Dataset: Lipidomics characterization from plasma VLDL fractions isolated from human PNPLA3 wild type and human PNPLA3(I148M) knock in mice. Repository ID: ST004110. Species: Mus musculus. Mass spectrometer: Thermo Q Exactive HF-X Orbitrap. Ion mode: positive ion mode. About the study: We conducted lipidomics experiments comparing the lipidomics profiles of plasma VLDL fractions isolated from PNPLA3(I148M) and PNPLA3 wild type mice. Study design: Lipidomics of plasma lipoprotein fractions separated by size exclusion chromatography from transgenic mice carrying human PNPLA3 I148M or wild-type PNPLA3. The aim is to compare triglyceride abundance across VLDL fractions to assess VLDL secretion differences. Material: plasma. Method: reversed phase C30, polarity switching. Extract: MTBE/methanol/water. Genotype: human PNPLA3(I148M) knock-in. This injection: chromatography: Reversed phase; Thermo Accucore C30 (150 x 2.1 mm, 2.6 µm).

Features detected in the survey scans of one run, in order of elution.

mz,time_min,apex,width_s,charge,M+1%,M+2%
848.541,12.81,2.4e5,8,-,-,-
815.718,12.81,2.3e5,11,-,-,-
679.636,12.81,1.9e5,17,-,-,-
246.121,12.81,1.4e5,7,-,-,-
241.070,12.81,1.4e5,8,-,-,-
791.691,12.81,1.3e5,13,-,-,-
337.198,12.81,1.3e5,5,-,-,-
231.135,12.81,1.3e5,11,-,-,-
270.156,12.81,1.2e5,13,-,-,-
216.159,12.81,1.2e5,15,-,-,-
759.676,12.83,3.1e5,13,-,-,-
259.140,12.83,2.3e5,221,-,-,-
210.160,12.83,1.5e5,27,-,-,-
307.249,12.83,1.4e5,31,-,-,-
271.176,12.83,1.3e5,16,-,-,-
466.405,12.84,2.8e5,36,-,-,-
246.243,12.84,1.7e5,29,-,-,-
287.147,12.84,1.5e5,45,-,-,-
245.136,12.84,1.2e5,34,-,-,-
226.012,12.86,1.4e5,9,-,-,-
294.228,12.86,1.2e5,17,-,-,-
457.277,12.87,1.9e5,18,-,-,-
330.031,12.87,1.4e5,17,-,-,-
208.133,12.87,1.4e5,16,-,-,-
297.203,12.87,1.3e5,45,-,-,-
717.614,12.87,1.3e5,11,-,-,-
285.298,12.87,1.2e5,9,-,-,-
740.523,12.89,5.6e5,8,1,35,-
834.609,12.89,2.3e5,6,-,-,-
203.139,12.89,2.1e5,254,-,-,-
283.187,12.89,1.6e5,36,-,-,-
452.358,12.89,1.5e5,15,-,-,-
323.219,12.89,1.5e5,15,-,-,-
478.482,12.89,1.4e5,10,-,-,-
228.117,12.89,1.3e5,19,-,-,-
360.362,12.90,2.0e5,13,-,-,-
699.640,12.90,2.0e5,21,-,-,-
834.604,12.90,1.8e5,21,-,-,-
541.451,12.90,1.6e5,44,-,-,-
283.213,12.90,1.5e5,35,-,-,-
293.270,12.90,1.4e5,17,-,-,-
327.202,12.90,1.3e5,4,-,-,-
230.175,12.90,1.3e5,15,-,-,-
837.592,12.92,5.8e5,23,1,59,-
708.512,12.92,5.0e5,16,1,56,-
721.508,12.92,4.1e5,20,1,48,-
790.581,12.92,2.8e5,17,-,-,-
722.530,12.92,2.4e5,20,-,-,-
737.510,12.92,2.4e5,16,-,-,-
227.187,12.92,2.1e5,201,-,-,-
210.180,12.92,1.9e5,188,-,-,-
277.069,12.92,1.7e5,39,-,-,-
557.446,12.92,1.7e5,17,-,-,-
415.211,12.92,1.6e5,16,-,-,-
700.640,12.92,1.5e5,15,-,-,-
266.173,12.92,1.2e5,17,-,-,-
207.149,12.92,1.2e5,19,-,-,-
776.548,12.93,4.2e5,18,1,49,-
733.507,12.93,2.8e5,25,1,59,-
819.555,12.93,2.5e5,17,-,-,-
256.087,12.93,2.0e5,14,-,-,-
345.189,12.93,1.8e5,67,-,-,-
311.256,12.93,1.3e5,10,-,-,-
567.492,12.93,1.2e5,18,-,-,-
701.411,12.95,3.7e5,14,1,37,-
792.543,12.95,3.0e5,16,1,62,-
350.298,12.95,1.9e5,16,-,-,-
765.538,12.95,1.8e5,14,-,-,-
432.281,12.95,1.5e5,14,-,-,-
721.621,12.95,1.5e5,20,-,-,-
542.427,12.95,1.5e5,12,-,-,-
280.097,12.95,1.3e5,21,-,-,-
231.120,12.95,1.3e5,19,-,-,-
331.209,12.95,1.2e5,14,-,-,-
766.539,12.96,4.2e5,9,1,46,-
802.498,12.96,3.7e5,16,-,-,-
833.570,12.96,3.6e5,17,-,-,-
269.197,12.96,1.6e5,15,-,-,-
267.193,12.96,1.5e5,9,-,-,-
337.234,12.96,1.5e5,15,-,-,-
421.352,12.96,1.3e5,5,-,-,-
291.254,12.96,1.2e5,10,-,-,-
329.193,12.98,1.9e5,47,-,-,-
730.685,12.98,1.2e5,10,-,-,-
245.172,12.99,1.5e5,10,-,-,-
213.171,12.99,1.3e5,10,-,-,-
233.154,12.99,1.3e5,14,-,-,-
251.223,12.99,1.2e5,9,-,-,-
364.305,12.99,1.2e5,6,-,-,-
736.507,13.01,4.4e5,21,-,-,-
268.176,13.01,2.0e5,39,-,-,-
228.146,13.01,1.6e5,7,-,-,-
329.029,13.01,1.5e5,12,-,-,-
248.124,13.01,1.3e5,13,-,-,-
302.234,13.01,1.3e5,9,-,-,-
595.523,13.01,1.3e5,4,-,-,-
224.150,13.01,1.3e5,11,-,-,-
339.214,13.02,1.2e5,12,-,-,-
341.266,13.04,2.5e5,44,-,-,-
653.570,13.04,1.8e5,3,-,-,-
308.243,13.04,1.5e5,45,-,-,-
366.139,13.04,1.3e5,9,-,-,-
834.572,13.04,1.3e5,9,-,-,-
313.162,13.04,1.2e5,16,-,-,-
226.951,13.07,2.0e5,21,-,-,-
265.239,13.07,1.7e5,58,-,-,-
288.922,13.07,1.6e5,11,-,-,-
220.935,13.07,1.2e5,9,-,-,-
820.589,13.08,4.7e5,10,1,55,-
550.539,13.08,1.9e5,18,-,-,-
281.172,13.08,1.8e5,72,-,-,-
344.047,13.08,1.4e5,10,-,-,-
266.139,13.08,1.2e5,6,-,-,-
638.609,13.10,2.2e5,6,-,-,-
244.140,13.10,1.4e5,19,-,-,-
306.031,13.11,1.8e5,54,-,-,-
203.150,13.11,1.5e5,9,-,-,-
219.086,13.11,1.1e5,9,-,-,-
716.522,13.13,4.2e5,6,-,-,-
708.493,13.13,4.1e5,5,-,-,-
224.931,13.13,3.5e5,13,-,-,-
323.146,13.13,1.5e5,18,-,-,-
307.032,13.13,1.2e5,12,-,-,-
745.694,13.14,2.1e5,16,-,-,-
796.585,13.16,3.8e5,10,-,-,-
754.011,13.16,3.3e5,9,-,-,-
1151.900,13.16,2.5e5,6,2,142,-
754.374,13.16,2.0e5,9,-,-,-
791.571,13.17,5.7e5,8,-,-,-
859.761,13.17,3.3e5,12,-,-,-
887.567,13.17,2.4e5,5,-,-,-
875.758,13.17,2.1e5,9,-,-,-
754.995,13.17,1.9e5,8,-,-,-
338.218,13.17,1.6e5,13,-,-,-
843.584,13.19,5.8e5,9,1,49,-
797.651,13.19,4.6e5,7,1,50,-
1140.904,13.19,3.4e5,6,2,98,-
454.313,13.19,3.3e5,8,-,-,-
224.934,13.19,3.1e5,11,-,-,-
627.534,13.19,2.9e5,9,-,-,-
396.283,13.19,2.7e5,6,-,-,-
732.546,13.19,2.5e5,9,-,-,-
785.685,13.19,2.4e5,9,-,-,-
315.123,13.19,1.8e5,254,-,-,-
381.150,13.19,1.8e5,19,-,-,-
665.598,13.19,1.6e5,11,-,-,-
392.288,13.19,1.5e5,20,-,-,-
753.234,13.20,4.3e5,11,2,80,-
911.572,13.20,3.2e5,12,1,57,-
753.977,13.20,2.4e5,7,-,-,-
1021.851,13.20,2.3e5,4,-,-,-
301.489,13.20,1.7e5,12,-,-,-
266.148,13.20,1.6e5,27,-,-,-
225.065,13.20,1.4e5,4,-,-,-
333.240,13.20,1.4e5,46,-,-,-
753.764,13.21,3.0e5,9,-,-,-
775.697,13.21,1.9e5,9,-,-,-
313.162,13.21,1.5e5,46,-,-,-
292.014,13.21,1.3e5,6,-,-,-
761.688,13.23,2.7e5,8,-,-,-
409.255,13.23,1.9e5,11,-,-,-
281.172,13.23,1.6e5,73,-,-,-
792.590,13.24,5.8e5,11,1,47,-
786.684,13.24,3.4e5,20,-,-,-
759.673,13.24,3.4e5,14,-,-,-
818.607,13.24,3.2e5,10,1,60,-
815.718,13.24,1.7e5,14,-,-,-
222.135,13.24,1.5e5,57,-,-,-
203.150,13.24,1.5e5,36,-,-,-
351.214,13.24,1.3e5,9,-,-,-
269.172,13.26,2.9e5,80,-,-,-
735.638,13.26,2.6e5,13,-,-,-
787.596,13.26,2.5e5,6,-,-,-
265.004,13.26,2.0e5,78,-,-,-
714.658,13.26,1.7e5,5,-,-,-
802.500,13.26,1.6e5,6,-,-,-
266.173,13.26,1.5e5,23,-,-,-
268.102,13.26,1.3e5,20,-,-,-
339.052,13.26,1.2e5,13,-,-,-
739.573,13.28,4.0e5,20,1,49,-
725.689,13.28,3.2e5,17,-,-,-
743.677,13.28,2.8e5,17,-,-,-
323.145,13.28,1.8e5,17,-,-,-
302.305,13.28,1.5e5,60,-,-,-
814.716,13.29,1.9e5,35,-,-,-
717.615,13.29,1.9e5,28,-,-,-
255.145,13.29,1.6e5,82,-,-,-
749.529,13.31,3.8e5,7,-,-,-
713.655,13.31,2.7e5,15,-,-,-
736.643,13.31,1.5e5,7,-,-,-
295.249,13.31,1.4e5,8,-,-,-
437.361,13.31,1.4e5,11,-,-,-
338.217,13.32,1.4e5,78,-,-,-
834.608,13.33,1.3e5,9,-,-,-
280.176,13.35,1.5e5,241,-,-,-
567.493,13.35,1.3e5,7,-,-,-
536.614,13.37,1.6e5,8,-,-,-
766.575,13.38,5.1e5,12,1,49,-
330.031,13.38,1.5e5,101,-,-,-
591.565,13.38,1.4e5,6,-,-,-
231.135,13.38,1.3e5,43,-,-,-
271.176,13.40,1.4e5,16,-,-,-
478.481,13.40,1.3e5,12,-,-,-
682.541,13.41,3.8e5,6,1,53,-
274.201,13.41,1.9e5,159,-,-,-
283.213,13.41,1.7e5,230,-,-,-
343.045,13.41,1.4e5,42,-,-,-
228.146,13.41,1.3e5,48,-,-,-
339.214,13.41,1.3e5,42,-,-,-
267.193,13.41,1.2e5,28,-,-,-
541.451,13.42,1.4e5,29,-,-,-
323.219,13.42,1.4e5,13,-,-,-
668.618,13.44,2.3e5,16,-,-,-
557.446,13.44,1.6e5,152,-,-,-
665.600,13.44,1.4e5,23,-,-,-
214.180,13.44,1.4e5,41,-,-,-
337.161,13.44,1.3e5,5,-,-,-
293.270,13.44,1.2e5,37,-,-,-
740.579,13.44,1.2e5,16,-,-,-
291.254,13.44,1.2e5,22,-,-,-
229.105,13.44,1.2e5,40,-,-,-
366.140,13.46,1.5e5,73,-,-,-
494.476,13.46,1.4e5,43,-,-,-
353.936,13.46,1.4e5,22,-,-,-
730.683,13.46,1.3e5,9,-,-,-
294.939,13.47,1.3e5,14,-,-,-
570.548,13.49,1.3e5,6,-,-,-
710.562,13.50,2.5e5,7,-,-,-
733.549,13.51,3.4e5,8,1,38,-
430.364,13.51,1.5e5,13,-,-,-
279.158,13.51,1.1e5,37,-,-,-
689.644,13.53,1.7e5,22,-,-,-
421.352,13.53,1.4e5,27,-,-,-
209.165,13.55,1.3e5,41,-,-,-
750.545,13.58,2.2e5,8,-,-,-
228.117,13.59,1.2e5,45,-,-,-
780.636,13.62,3.0e5,16,1,54,-
256.191,13.62,1.3e5,20,-,-,-
235.192,13.62,1.2e5,4,-,-,-
258.156,13.65,1.2e5,60,-,-,-
294.228,13.66,1.2e5,41,-,-,-
205.075,13.66,1.2e5,6,-,-,-
585.478,13.68,1.7e5,82,-,-,-
798.600,13.69,1.3e5,15,-,-,-
742.575,13.69,1.3e5,10,-,-,-
256.087,13.69,1.2e5,29,-,-,-
536.614,13.71,5.3e5,6,1,37,-
724.530,13.71,2.3e5,8,-,-,-
704.522,13.71,1.4e5,13,-,-,-
591.565,13.71,1.4e5,29,-,-,-
329.029,13.71,1.4e5,44,-,-,-
452.358,13.71,1.3e5,47,-,-,-
295.249,13.71,1.2e5,24,-,-,-
405.126,13.72,1.2e5,11,-,-,-
240.190,13.74,1.2e5,38,-,-,-
248.124,13.75,1.7e5,73,-,-,-
311.145,13.75,1.2e5,13,-,-,-
309.131,13.75,1.2e5,34,-,-,-
204.124,13.77,1.3e5,29,-,-,-
288.922,13.78,2.2e5,83,-,-,-
730.686,13.80,3.1e5,16,-,-,-
801.720,13.80,1.8e5,18,1,58,-
217.120,13.80,1.2e5,8,-,-,-
276.107,13.81,2.0e5,75,-,-,-
283.188,13.81,1.4e5,63,-,-,-
207.085,13.81,1.4e5,64,-,-,-
207.149,13.81,1.2e5,8,-,-,-
658.542,13.86,3.6e5,7,1,44,-
731.689,13.86,1.8e5,13,-,-,-
512.302,13.86,1.1e5,14,-,-,-
331.032,13.86,1.1e5,25,-,-,-
693.687,13.87,4.3e5,13,-,-,-
860.618,13.87,2.3e5,10,1,57,-
369.298,13.87,1.7e5,70,-,-,-
335.219,13.87,1.3e5,11,-,-,-
715.668,13.89,4.7e5,16,1,49,-
737.645,13.89,1.5e5,15,-,-,-
408.332,13.89,1.3e5,37,-,-,-
429.319,13.89,1.3e5,18,-,-,-
665.582,13.90,5.2e5,18,1,46,-
629.504,13.90,1.3e5,35,-,-,-
233.154,13.92,1.3e5,37,-,-,-
254.169,13.92,1.2e5,12,-,-,-
245.172,13.93,1.6e5,72,-,-,-
268.102,13.93,1.3e5,30,-,-,-
293.209,13.93,1.3e5,37,-,-,-
216.146,13.93,1.2e5,41,-,-,-
694.691,13.95,2.1e5,18,-,-,-
297.203,13.95,1.4e5,66,-,-,-
856.584,13.96,2.7e5,9,1,63,-
790.590,13.96,1.6e5,72,-,-,-
605.599,13.96,1.4e5,24,-,-,-
208.646,13.96,1.2e5,6,-,-,-
744.591,13.98,3.7e5,13,-,-,-
689.644,13.98,1.4e5,51,-,-,-
343.246,13.98,1.2e5,15,-,-,-
423.345,13.99,1.4e5,50,-,-,-
305.029,13.99,1.4e5,83,-,-,-
453.398,14.01,1.5e5,208,-,-,-
266.148,14.01,1.3e5,30,-,-,-
604.551,14.01,1.3e5,15,-,-,-
496.385,14.01,1.3e5,25,-,-,-
691.599,14.01,1.2e5,11,-,-,-
267.193,14.01,1.2e5,7,-,-,-
374.378,14.02,1.7e5,12,-,-,-
745.596,14.02,1.7e5,14,-,-,-
277.069,14.02,1.4e5,66,-,-,-
337.161,14.02,1.2e5,7,-,-,-
703.541,14.04,1.6e5,167,-,-,-
748.523,14.04,1.4e5,17,-,-,-
264.181,14.04,1.2e5,7,-,-,-
240.171,14.04,1.2e5,13,-,-,-
323.219,14.07,1.5e5,49,-,-,-
309.203,14.07,1.5e5,72,-,-,-
814.715,14.07,1.4e5,15,-,-,-
725.689,14.07,1.2e5,13,-,-,-
235.192,14.07,1.2e5,8,-,-,-
761.671,14.10,2.2e5,19,-,-,-
764.598,14.10,1.8e5,11,-,-,-
518.515,14.10,1.4e5,22,-,-,-
256.191,14.10,1.3e5,36,-,-,-
751.634,14.10,1.3e5,12,-,-,-
220.935,14.10,1.2e5,14,-,-,-
761.509,14.10,1.1e5,6,-,-,-
726.611,14.11,1.5e5,29,-,-,-
601.472,14.11,1.3e5,69,-,-,-
746.662,14.11,1.3e5,7,-,-,-
743.678,14.11,1.3e5,18,-,-,-
251.223,14.11,1.2e5,27,-,-,-
541.451,14.13,1.4e5,157,-,-,-
266.197,14.13,1.3e5,64,-,-,-
353.230,14.13,1.1e5,12,-,-,-
365.136,14.14,5.4e5,406,-,-,-
760.667,14.14,4.5e5,25,-,-,-
760.505,14.14,2.6e5,12,-,-,-
759.674,14.14,1.4e5,36,-,-,-
214.180,14.14,1.2e5,14,-,-,-
231.120,14.15,1.8e5,74,-,-,-
339.214,14.15,1.5e5,19,-,-,-
798.601,14.15,1.4e5,10,-,-,-
577.513,14.15,1.3e5,8,-,-,-
576.557,14.15,1.3e5,13,-,-,-
476.307,14.15,1.2e5,11,-,-,-
224.150,14.17,1.4e5,71,-,-,-
356.285,14.17,1.4e5,68,-,-,-
251.125,14.17,1.2e5,43,-,-,-
203.150,14.19,1.2e5,23,-,-,-
783.638,14.20,1.8e5,11,-,-,-
327.178,14.20,1.6e5,72,-,-,-
408.332,14.20,1.5e5,8,-,-,-
229.105,14.20,1.3e5,17,-,-,-
637.625,14.20,1.3e5,11,-,-,-
231.135,14.20,1.2e5,19,-,-,-
605.599,14.21,1.2e5,13,-,-,-
235.191,14.21,1.2e5,15,-,-,-
329.029,14.23,1.3e5,13,-,-,-
210.160,14.24,1.5e5,71,-,-,-
228.117,14.24,1.4e5,6,-,-,-
364.306,14.24,1.2e5,8,-,-,-
331.032,14.24,1.2e5,9,-,-,-
266.223,14.24,1.2e5,4,-,-,-
475.463,14.24,1.2e5,15,-,-,-
634.541,14.27,5.3e5,6,1,50,-
639.497,14.27,1.6e5,4,-,-,-
297.167,14.29,1.3e5,19,-,-,-
770.690,14.30,1.5e5,47,-,-,-
224.932,14.30,1.3e5,7,-,-,-
532.440,14.32,2.5e5,9,-,-,-
343.045,14.32,1.4e5,17,-,-,-
228.146,14.32,1.2e5,19,-,-,-
240.153,14.32,1.2e5,8,-,-,-
537.396,14.33,3.7e5,8,-,-,-
311.256,14.33,1.5e5,65,-,-,-
814.715,14.33,1.3e5,4,-,-,-
293.209,14.33,1.2e5,18,-,-,-
222.135,14.35,1.2e5,11,-,-,-
202.646,14.36,3.3e5,10,-,-,-
202.652,14.36,2.4e5,11,-,-,-
202.897,14.36,1.7e5,10,-,-,-
637.625,14.36,1.4e5,20,-,-,-
313.162,14.36,1.4e5,114,-,-,-
202.903,14.36,1.3e5,8,-,-,-
559.519,14.38,2.7e5,10,-,-,-
757.623,14.38,1.9e5,11,-,-,-
335.255,14.38,1.3e5,9,-,-,-
239.080,14.38,1.3e5,72,-,-,-
295.249,14.38,1.2e5,19,-,-,-
271.176,14.38,1.2e5,16,-,-,-
537.536,14.39,4.0e5,12,1,37,-
810.512,14.39,2.2e5,7,-,-,-
338.108,14.39,2.0e5,330,-,-,-
408.332,14.39,1.6e5,7,-,-,-
343.224,14.39,1.4e5,63,-,-,-
291.254,14.39,1.3e5,10,-,-,-
246.121,14.39,1.2e5,20,-,-,-
307.249,14.39,1.2e5,6,-,-,-
302.234,14.40,1.3e5,44,-,-,-
258.156,14.40,1.2e5,13,-,-,-
275.117,14.42,1.5e5,6,-,-,-
220.935,14.42,1.2e5,15,-,-,-
